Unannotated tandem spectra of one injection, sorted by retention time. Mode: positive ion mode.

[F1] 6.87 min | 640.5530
640.5516 [100%]
502.4938 [73%]
264.2553 [51%]
520.5082 [49%]
500.4813 [35%]
518.4877 [32%]
297.1926 [26%]
280.2518 [21%]
262.2367 [18%]
638.5362 [18%]

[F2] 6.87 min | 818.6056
759.5356 [100%]
818.6063 [80%]
760.5366 [45%]
184.0506 [38%]
146.9575 [20%]
635.5359 [19%]
613.5590 [14%]
253.9323 [12%]
286.9829 [11%]
636.5367 [10%]

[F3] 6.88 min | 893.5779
307.2161 [100%]
308.2187 [28%]
184.0531 [24%]
469.2738 [22%]
135.0903 [12%]
470.2801 [9%]
893.5862 [6%]
689.5024 [5%]
497.3130 [4%]
226.9337 [4%]

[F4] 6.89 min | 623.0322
623.0312 [100%]
540.0043 [77%]
477.9851 [29%]
558.0148 [22%]
475.9913 [15%]
393.9634 [15%]
455.9844 [12%]
413.9714 [11%]
541.0070 [10%]
331.9434 [10%]

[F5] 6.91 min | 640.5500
640.5524 [100%]
502.4959 [60%]
520.5081 [47%]
264.2544 [45%]
518.4916 [31%]
500.4797 [24%]
297.1935 [20%]
280.2506 [19%]
262.2397 [18%]
638.5387 [14%]

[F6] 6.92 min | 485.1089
485.1082 [100%]
405.9904 [2%]
184.0508 [1%]
311.1075 [1%]
111.0134 [1%]
264.2523 [1%]
301.0488 [1%]
168.9145 [1%]
80.9161 [1%]
258.9592 [1%]

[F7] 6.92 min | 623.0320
623.0315 [100%]
540.0035 [74%]
477.9852 [27%]
558.0137 [23%]
393.9641 [16%]
475.9889 [16%]
455.9830 [14%]
415.9688 [9%]
413.9724 [9%]
541.0078 [8%]

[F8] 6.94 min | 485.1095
485.1081 [100%]
264.2515 [2%]
132.0768 [2%]
121.0755 [2%]
483.2593 [2%]
288.9080 [2%]
118.8911 [1%]
399.2139 [1%]
431.3135 [1%]
228.1797 [1%]

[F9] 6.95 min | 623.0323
623.0317 [100%]
540.0039 [75%]
477.9855 [31%]
558.0162 [26%]
393.9639 [19%]
475.9905 [17%]
455.9824 [15%]
413.9701 [10%]
415.9663 [10%]
541.0078 [9%]

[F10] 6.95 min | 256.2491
256.2498 [100%]
98.9551 [22%]
158.9964 [13%]
88.0432 [12%]
102.0616 [11%]
116.9687 [11%]
152.9485 [9%]
134.9816 [9%]
134.9362 [8%]
177.0103 [7%]

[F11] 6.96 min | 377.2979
179.1216 [100%]
377.3000 [54%]
321.2318 [27%]
123.0524 [23%]
95.0555 [20%]
180.1250 [19%]
177.0745 [9%]
119.0579 [9%]
339.1821 [8%]
159.0926 [7%]

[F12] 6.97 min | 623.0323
623.0323 [100%]
540.0049 [80%]
477.9865 [26%]
558.0157 [24%]
475.9909 [16%]
393.9643 [15%]
455.9831 [12%]
413.9726 [11%]
415.9679 [10%]
541.0066 [10%]

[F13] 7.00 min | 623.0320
623.0321 [100%]
540.0046 [84%]
477.9862 [30%]
558.0171 [28%]
475.9901 [19%]
393.9641 [18%]
455.9841 [16%]
415.9667 [13%]
413.9704 [13%]
331.9426 [10%]

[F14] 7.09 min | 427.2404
427.2388 [100%]
315.1114 [45%]
167.0817 [31%]
301.1325 [18%]
311.2818 [14%]
109.0700 [13%]
84.9959 [10%]
188.9975 [10%]
316.1127 [9%]
425.1745 [9%]

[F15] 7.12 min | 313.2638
105.0404 [100%]
133.0748 [100%]
161.0761 [82%]
175.0903 [82%]
197.1150 [66%]
109.0710 [62%]
149.0702 [60%]
177.0704 [57%]
259.1512 [56%]
131.0591 [55%]

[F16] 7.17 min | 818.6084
759.5316 [100%]
818.6068 [56%]
760.5385 [55%]
184.0534 [46%]
635.5378 [41%]
146.9566 [26%]
761.5397 [19%]
613.5599 [14%]
636.5452 [8%]
86.0617 [8%]

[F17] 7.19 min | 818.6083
759.5317 [100%]
818.6081 [52%]
184.0534 [42%]
760.5321 [38%]
635.5355 [24%]
146.9571 [22%]
613.5566 [18%]
636.5563 [14%]
761.5397 [12%]
816.6036 [7%]

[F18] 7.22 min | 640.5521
640.5523 [100%]
502.4946 [31%]
264.2548 [24%]
520.5073 [22%]
500.4800 [21%]
297.1949 [21%]
518.4927 [15%]
262.2384 [15%]
280.2491 [14%]
84.9949 [12%]

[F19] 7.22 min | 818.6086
759.5334 [100%]
818.6068 [71%]
760.5390 [43%]
184.0533 [43%]
635.5369 [37%]
146.9580 [21%]
613.5495 [16%]
761.5353 [16%]
636.5413 [15%]
86.0631 [10%]

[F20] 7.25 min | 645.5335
520.5060 [100%]
502.4952 [98%]
264.2551 [84%]
503.4995 [44%]
521.5090 [34%]
280.2503 [34%]
265.2568 [20%]
518.4922 [14%]
500.4814 [13%]
522.5124 [9%]

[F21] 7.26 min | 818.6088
759.5330 [100%]
818.6054 [70%]
184.0524 [49%]
760.5379 [48%]
635.5365 [28%]
146.9565 [19%]
636.5405 [18%]
761.5493 [11%]
815.5956 [8%]
816.6006 [8%]

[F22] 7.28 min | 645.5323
520.5059 [100%]
502.4955 [91%]
264.2549 [71%]
503.4993 [39%]
280.2511 [33%]
521.5110 [32%]
265.2571 [17%]
518.4913 [13%]
500.4788 [13%]
522.5171 [11%]

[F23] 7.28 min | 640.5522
640.5510 [100%]
502.4934 [20%]
520.5046 [20%]
297.1941 [18%]
500.4800 [17%]
264.2541 [17%]
84.9949 [15%]
262.2390 [12%]
518.4938 [9%]
280.2524 [8%]

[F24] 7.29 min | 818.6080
759.5314 [100%]
184.0528 [76%]
818.6049 [72%]
760.5345 [62%]
146.9577 [35%]
635.5360 [32%]
761.5465 [15%]
613.5453 [15%]
614.5587 [10%]
636.5386 [9%]

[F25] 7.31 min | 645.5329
520.5057 [100%]
502.4964 [93%]
264.2551 [72%]
521.5103 [37%]
503.4996 [31%]
280.2505 [28%]
500.4784 [14%]
265.2586 [14%]
518.4880 [11%]
522.5153 [11%]

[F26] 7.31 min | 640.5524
640.5510 [100%]
297.1937 [25%]
264.2543 [23%]
502.4963 [21%]
500.4779 [18%]
280.2503 [18%]
520.5075 [17%]
518.4897 [14%]
84.9941 [11%]
262.2392 [8%]

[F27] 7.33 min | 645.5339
502.4958 [100%]
520.5062 [90%]
264.2555 [80%]
521.5090 [37%]
280.2512 [37%]
503.4979 [35%]
518.4902 [17%]
500.4777 [16%]
265.2584 [15%]
262.2374 [11%]

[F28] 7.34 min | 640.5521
640.5520 [100%]
297.1941 [19%]
520.5057 [18%]
502.4936 [17%]
500.4776 [15%]
264.2538 [13%]
518.4898 [13%]
84.9942 [10%]
280.2500 [7%]
262.2400 [7%]

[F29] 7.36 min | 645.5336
502.4954 [100%]
520.5065 [97%]
264.2549 [79%]
521.5097 [38%]
503.4990 [36%]
280.2508 [33%]
265.2575 [16%]
518.4893 [16%]
522.5172 [13%]
500.4813 [12%]

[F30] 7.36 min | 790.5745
731.5021 [100%]
184.0527 [98%]
790.5755 [57%]
732.5057 [39%]
146.9561 [36%]
607.5062 [31%]
608.5060 [19%]
585.5259 [13%]
733.5084 [12%]
85.0672 [6%]

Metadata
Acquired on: maXis
Run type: blank
Method: C18 reverse phase, ESI positive, maXis
Data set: Sarcophyton coral samples from Palau
